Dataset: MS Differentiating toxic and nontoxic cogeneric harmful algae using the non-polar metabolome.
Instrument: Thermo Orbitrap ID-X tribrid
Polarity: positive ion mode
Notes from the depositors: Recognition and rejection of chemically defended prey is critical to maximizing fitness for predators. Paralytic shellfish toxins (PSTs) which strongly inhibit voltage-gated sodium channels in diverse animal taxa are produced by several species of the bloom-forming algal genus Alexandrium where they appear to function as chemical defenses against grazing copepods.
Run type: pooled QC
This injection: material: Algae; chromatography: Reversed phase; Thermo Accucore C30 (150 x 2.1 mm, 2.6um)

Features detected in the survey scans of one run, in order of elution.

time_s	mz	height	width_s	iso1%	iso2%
406	804.672	1.3e6	4	72	-
406	938.722	6.9e5	2	55	-
406	828.672	6.6e5	3	-	-
406	1748.290	5.5e5	2	-	-
407	870.661	2.1e6	4	75	29
407	906.740	1.6e6	4	66	-
407	974.723	7.2e5	4	-	-
407	900.729	2.7e6	4	56	22
407	880.724	1.2e6	3	60	88
407	857.706	9.4e5	8	-	-
407	1543.432	7.4e5	3	121	-
407	1823.319	6.3e5	3	114	79
408	918.740	3.1e6	4	-	-
408	919.743	3.0e6	3	20	-
408	833.649	3.0e6	4	-	-
408	974.744	2.9e6	6	67	19
408	1847.319	2.9e6	3	143	87
408	988.818	2.0e6	4	-	-
408	992.770	1.7e6	3	62	-
408	988.739	1.7e6	3	58	-
408	1797.303	1.1e6	3	129	102
408	1192.932	1.0e6	3	99	-
408	1852.275	1.0e6	3	83	56
408	1332.913	1.0e6	3	90	-
408	876.729	9.0e5	3	-	-
408	913.632	8.0e5	4	-	-
408	844.645	6.9e5	4	78	-
408	811.643	6.8e5	3	-	-
408	1282.897	6.4e5	5	-	-
408	940.641	6.0e5	3	-	-
408	1546.429	5.9e5	3	80	-
408	951.784	5.8e5	4	-	-
408	986.766	5.6e5	7	45	-
408	741.644	5.5e5	3	-	-
408	978.754	3.4e6	3	53	18
408	959.687	2.9e6	4	55	22
408	989.821	2.2e6	3	19	-
408	944.755	2.1e6	4	77	21
408	914.745	1.9e6	2	92	-
408	1014.833	1.5e6	3	56	-
408	897.680	1.4e6	5	-	-
408	173.448	1.2e6	7	-	-
408	1586.499	1.2e6	3	130	-
408	1028.849	9.1e5	3	63	-
408	766.656	9.0e5	3	-	-
408	822.718	7.4e5	4	49	-
408	740.640	6.5e5	4	-	-
408	1205.350	5.7e5	2	-	-
408	953.605	5.6e5	3	-	-
408	780.671	5.3e5	4	-	-
408	776.640	5.3e5	3	-	-
409	926.745	3.2e6	4	83	19
409	896.677	1.3e6	6	-	-
409	508.545	9.8e5	3	-	-
409	848.698	8.5e5	4	43	-
409	975.726	7.2e5	3	-	-
409	956.703	7.0e5	5	-	-
409	1306.344	6.3e5	4	-	-
409	847.646	6.2e5	3	-	-
409	917.579	1.3e6	4	61	-
409	1149.757	1.3e6	3	83	37
409	1078.864	1.0e6	4	85	-
409	1232.964	1.0e6	3	102	58
409	764.575	6.4e5	8	58	-
409	976.796	6.1e5	6	79	-
410	930.719	4.5e6	8	68	-
410	1170.818	3.4e6	3	70	34
410	994.771	3.1e6	4	64	-
410	856.703	1.7e6	8	-	-
410	1064.849	1.6e6	4	73	33
410	976.760	1.2e6	4	90	-
410	911.674	9.1e5	3	70	-
410	1000.796	7.5e5	5	72	-
410	955.700	6.8e5	7	-	-
411	1044.771	4.6e6	3	83	26
411	619.527	2.1e6	3	39	-
411	1216.065	1.7e6	3	85	-
411	764.640	1.3e6	3	40	97
411	579.535	1.0e6	3	-	-
411	1008.765	8.4e5	3	59	-
411	1211.110	7.9e5	2	-	-
411	834.718	7.1e5	4	-	-
411	1020.822	6.9e5	5	39	-
411	1006.807	6.8e5	3	64	-
411	1371.379	6.4e5	2	89	-
411	860.733	5.7e5	5	67	-
411	889.632	3.4e6	3	56	28
411	537.572	3.3e6	3	37	-
411	913.710	1.8e6	3	36	-
411	1005.716	1.1e6	4	56	-
411	640.588	9.8e5	3	-	-
411	1218.366	8.4e5	3	96	105
411	860.698	7.3e5	5	42	-
412	934.749	4.1e6	6	71	23
412	1026.776	3.4e6	7	69	21
412	1070.787	3.3e6	3	60	-
412	624.677	2.3e6	3	52	-
412	638.692	1.7e6	3	41	-
412	910.748	1.1e6	4	70	-
412	859.664	1.1e6	6	-	-
412	1021.305	9.6e5	3	80	-
412	1618.451	9.3e5	2	63	46
412	1176.901	8.9e5	4	117	-
412	750.559	8.8e5	25	40	-
412	1008.309	8.0e5	3	83	73
412	870.740	7.9e5	4	72	-
412	834.681	7.6e5	3	66	-
412	940.739	6.4e5	4	-	-
412	1070.838	6.4e5	4	50	-
412	955.779	6.3e5	6	-	-
412	1202.808	6.3e5	3	-	-
412	1622.470	5.4e5	3	-	-
412	872.677	1.5e6	3	77	-
412	1660.518	1.1e6	3	145	-
412	1801.334	6.6e5	3	133	102
412	874.714	6.5e5	11	-	-
412	1651.407	5.7e5	4	124	-
412	1617.451	5.5e5	4	-	-
413	962.723	4.2e6	4	72	27
413	990.754	9.8e5	3	64	-
413	1196.834	7.6e5	3	84	-
413	758.630	6.7e5	4	-	-
413	1308.913	6.6e5	5	77	-
413	640.624	1.9e6	3	39	-
413	1749.303	1.5e6	3	159	104
413	1146.817	1.2e6	3	106	93
413	946.692	1.1e6	3	59	-
413	1851.350	8.9e5	3	179	-
413	1700.291	6.9e5	2	-	-
413	875.717	6.5e5	9	-	-
413	1178.866	6.1e5	4	70	-
414	1352.352	4.7e6	4	131	-
414	1022.754	3.0e6	3	69	22
414	850.713	3.0e6	3	74	14
414	882.719	2.8e6	7	59	-
414	876.729	1.9e6	4	49	-
414	826.714	1.6e6	4	48	-
414	570.546	1.4e6	3	-	-
414	553.519	1.2e6	3	-	-
414	1647.257	1.2e6	3	157	95
414	846.661	1.1e6	4	-	-
414	862.683	1.0e6	4	-	-
414	929.743	8.9e5	3	-	-
414	1096.802	8.3e5	4	86	-
414	952.796	7.9e5	4	-	-
414	942.754	7.6e5	6	-	-
414	1754.258	6.3e5	3	136	84
414	1652.213	5.9e5	2	136	85
414	806.687	5.4e5	12	-	-
414	654.640	5.4e5	3	-	-
414	830.688	2.5e6	5	47	-
414	592.676	2.2e6	3	38	-
414	820.646	2.0e6	3	58	-
414	953.763	1.0e6	6	-	-
414	812.656	6.0e5	4	-	-
414	1651.443	5.9e5	3	103	-
414	890.745	5.7e5	5	-	-
414	770.630	5.5e5	4	-	-
415	1010.781	1.5e6	8	72	21
415	928.739	9.1e5	4	-	-
415	808.645	8.4e5	4	65	-
415	890.687	7.9e5	3	90	-
415	984.765	4.0e6	15	67	27
415	908.734	2.6e6	6	66	-
415	1166.865	1.0e6	3	68	-
415	978.812	7.9e5	4	-	-
415	960.765	7.9e5	6	80	-
415	955.722	5.3e5	2	-	-
416	901.584	2.5e6	3	58	16
416	834.718	1.9e6	2	56	17
416	937.689	1.5e6	3	-	-
416	1002.812	1.4e6	6	79	-
416	1016.828	1.1e6	4	73	-
416	1726.425	5.9e5	4	90	-
416	989.721	5.7e5	9	86	-
417	900.729	3.9e6	7	61	-
417	1192.881	1.9e6	3	74	-
417	980.770	1.7e6	4	85	25
417	744.593	1.7e6	4	54	-
417	1178.917	1.5e6	3	68	-
417	915.647	1.4e6	3	53	-
417	860.734	1.2e6	3	54	24
417	905.685	8.9e5	6	52	-
417	1691.469	7.1e5	3	147	-
417	869.558	6.0e5	2	52	-
417	954.755	3.4e6	3	77	-
417	968.770	2.1e6	4	95	-
417	898.692	2.0e6	3	64	31
417	889.632	1.7e6	5	58	-
417	994.786	1.5e6	3	65	-
417	889.703	1.1e6	4	-	-
417	780.629	1.0e6	4	60	-
417	1734.536	9.8e5	3	150	-
417	1052.828	8.2e5	5	60	-
417	839.674	6.9e5	6	-	-
417	1293.386	6.6e5	3	128	79
418	1030.786	3.7e6	3	92	31
418	982.750	2.1e6	6	82	-
418	872.677	1.9e6	6	58	-
418	988.739	1.6e6	4	-	-
418	931.700	9.6e5	7	74	-
418	810.718	8.8e5	4	45	-
418	794.687	7.9e5	3	71	-
418	914.724	6.4e5	3	-	-
418	768.672	5.9e5	4	-	-
418	972.708	5.8e5	3	92	-
418	1006.786	3.8e6	8	90	28
418	948.708	3.7e6	4	80	25
418	965.663	3.3e6	4	65	-
418	1044.802	3.3e6	3	86	-
418	1020.802	2.7e6	8	63	-
418	946.771	1.5e6	4	47	-
418	1016.849	8.9e5	4	72	-
418	1008.765	7.4e5	5	89	-
418	796.645	6.9e5	3	76	-
418	1107.324	6.4e5	3	77	54
418	1313.048	5.7e5	3	88	-
419	958.750	4.5e6	8	67	-
419	1081.308	4.4e6	3	-	-
419	978.833	4.1e6	3	64	17
419	964.739	1.3e6	4	-	-
419	1096.324	1.1e6	3	58	39
419	1095.323	9.5e5	3	-	-
419	1082.328	9.0e5	3	87	71
419	626.608	3.1e6	3	46	-
419	1218.948	1.5e6	4	72	25
419	930.754	7.5e5	4	-	-
419	943.670	7.3e5	6	-	-
419	1030.865	6.7e5	4	73	-
419	1652.292	5.5e5	2	-	-
419	976.817	5.3e5	3	75	-
420	1426.371	2.3e6	6	140	-
420	822.661	2.0e6	3	40	-
420	917.579	1.2e6	3	50	24
420	810.661	1.1e6	9	-	-
420	837.658	9.4e5	9	-	-
420	852.729	8.4e5	4	41	-
420	878.745	7.9e5	5	-	-
420	948.786	7.6e5	3	-	-
420	1432.366	6.9e5	6	-	-
420	889.689	7.4e5	4	-	-
420	813.659	5.9e5	9	-	-
421	796.682	4.6e6	3	58	16
421	884.734	3.9e6	9	-	-
421	832.703	3.5e6	7	50	-
421	712.588	2.7e6	3	52	13
421	1068.820	1.8e6	4	70	-
421	808.703	1.7e6	5	61	-
421	1809.556	1.3e6	4	122	-
421	929.615	1.0e6	4	56	-
421	892.703	9.0e5	4	68	-
421	992.791	8.8e5	4	77	-
421	915.705	7.8e5	4	67	-
421	695.561	7.7e5	3	-	-
421	1808.555	7.2e5	4	-	-
421	758.630	7.1e5	4	42	-
421	734.630	6.6e5	3	38	-
421	892.797	6.1e5	4	53	-
421	740.619	5.8e5	4	44	-
422	910.750	3.9e6	7	58	19
422	941.663	2.4e6	7	71	-
422	846.661	1.0e6	4	55	-
422	904.760	1.0e6	4	-	-
422	1431.368	9.8e5	6	-	-
422	902.781	9.2e5	7	64	-
422	1573.967	8.9e5	3	116	61
422	879.785	8.0e5	3	-	-
422	942.755	7.8e5	4	83	-
422	878.781	7.6e5	4	-	-
422	1765.488	6.6e5	3	101	104
422	929.800	5.6e5	7	-	-
422	863.616	5.5e5	2	-	-
422	917.663	1.6e6	4	67	-
422	928.739	8.2e5	4	64	-
422	902.745	8.0e5	7	-	-
422	1077.758	6.9e5	4	83	-
423	954.776	4.1e6	4	65	78
423	924.708	3.9e6	3	66	26
423	983.790	2.2e6	4	30	-
423	996.801	2.1e6	3	65	23
423	971.789	1.8e6	4	-	-
423	980.792	1.7e6	4	65	-
423	1158.818	1.0e6	3	82	-
423	918.718	9.6e5	5	66	-
423	952.797	9.2e5	4	63	-
423	832.682	8.0e5	3	40	-
423	940.739	7.8e5	4	-	-
423	1882.402	6.3e5	2	-	-
423	916.797	5.5e5	8	-	-
423	610.613	4.5e6	3	35	-
423	1046.817	4.2e6	4	85	31
423	1070.817	3.3e6	3	93	-
423	871.574	2.2e6	3	-	-
423	982.786	2.1e6	4	-	-
423	990.754	2.0e6	4	73	-
423	898.692	1.9e6	4	-	-
423	1606.153	1.5e6	4	102	69
423	952.760	1.3e6	13	-	-
423	697.718	1.3e6	3	63	-
423	1932.416	7.9e5	2	-	-
423	1366.403	7.5e5	2	82	108
423	954.813	6.7e5	6	69	-
423	711.734	6.6e5	3	-	-
423	1801.479	6.0e5	2	-	-
423	1908.414	5.9e5	3	-	-
423	928.797	5.6e5	8	-	-
424	967.679	3.3e6	4	74	32
424	934.750	3.2e6	6	66	-
424	991.678	3.0e6	4	60	-
424	858.719	2.6e6	13	-	-
424	885.738	2.5e6	9	28	-
424	1014.755	1.6e6	4	86	-
424	784.645	1.6e6	6	52	-
424	1124.834	1.4e6	4	90	-
424	882.697	1.3e6	3	80	31
424	860.734	9.8e5	4	-	-
424	978.812	9.7e5	4	72	-
424	772.645	7.7e5	3	39	-
424	967.816	6.0e5	5	-	-
424	876.729	5.8e5	6	-	-
424	920.770	2.4e6	3	49	-
424	1056.821	2.2e6	3	44	76
424	742.635	1.7e6	3	57	-
424	1882.574	9.6e5	3	148	-
424	1842.505	7.6e5	2	-	-
424	815.674	5.5e5	4	-	-
425	1812.496	4.7e6	4	-	-
425	863.686	1.7e6	4	34	-
425	839.686	9.9e5	3	51	-
425	810.697	9.2e5	2	36	-
425	1030.806	7.0e5	3	69	-
425	888.764	6.7e5	6	-	-
425	1250.881	6.5e5	4	74	-
425	804.672	3.2e6	3	55	21
425	1082.836	3.1e6	3	56	-
425	1050.785	1.7e6	3	74	23
425	841.632	1.6e6	3	50	14
425	716.619	1.1e6	3	50	-
425	861.738	7.0e5	5	-	-
425	810.719	6.9e5	3	50	-
425	958.808	6.5e5	4	40	-
425	811.664	6.3e5	10	-	-
426	1155.327	3.7e6	4	96	68
426	1506.122	3.1e6	3	99	59
426	1500.390	2.3e6	5	129	-
426	938.781	1.7e6	3	52	-
426	1201.941	1.3e6	3	36	-
426	1170.343	1.0e6	3	77	46
426	1169.343	8.1e5	4	-	-
426	1156.348	8.0e5	3	68	106
426	863.674	7.5e5	6	68	-
426	761.649	6.6e5	4	-	-
426	1227.875	6.3e5	4	-	-
426	880.759	6.3e5	3	-	-
426	862.713	5.9e5	3	-	-
427	959.786	2.6e6	7	-	-
427	973.805	1.9e6	4	-	-
427	1200.938	9.4e5	4	-	-
427	990.797	8.8e5	3	54	-
427	696.614	6.5e5	3	72	-
427	966.755	2.8e6	3	71	-
427	894.666	1.3e6	4	-	-
427	1082.817	8.0e5	3	84	-
427	647.559	5.7e5	3	-	-
428	943.679	4.4e6	3	71	25
428	904.760	2.2e6	3	79	14
428	642.603	2.1e6	3	38	-
428	760.645	1.2e6	4	-	-
428	885.716	9.1e5	4	-	-
428	1860.413	6.6e5	4	91	-
428	1097.837	5.6e5	3	-	-
428	1810.396	5.3e5	7	-	-
428	1072.833	3.5e6	3	77	31
428	854.745	3.5e6	4	60	18
428	993.694	2.8e6	3	75	26
428	878.745	2.4e6	4	59	-
428	950.723	1.6e6	3	65	37
428	982.786	1.5e6	3	-	-
428	1016.770	1.5e6	3	-	-
428	901.710	7.9e5	2	-	-
428	859.700	7.5e5	4	-	-
428	950.838	7.1e5	3	-	-
428	908.792	5.8e5	3	-	-
428	1299.032	5.3e5	4	-	-
429	838.683	4.4e6	4	-	-
429	906.755	2.8e6	3	66	-
429	859.722	1.8e6	12	-	-
429	1018.864	1.3e6	3	57	-
429	834.719	1.3e6	9	73	-
429	1032.880	8.3e5	4	91	-
429	1341.079	7.3e5	4	119	78
429	1956.592	5.8e5	3	126	-
429	948.786	2.3e6	4	60	-
429	1096.852	1.8e6	4	83	-
429	824.677	1.4e6	8	-	-
429	684.614	1.3e6	3	42	-
429	916.740	1.1e6	3	75	-
429	1782.369	9.5e5	3	61	-
429	1070.836	7.3e5	3	84	-
429	1807.382	7.2e5	6	116	103
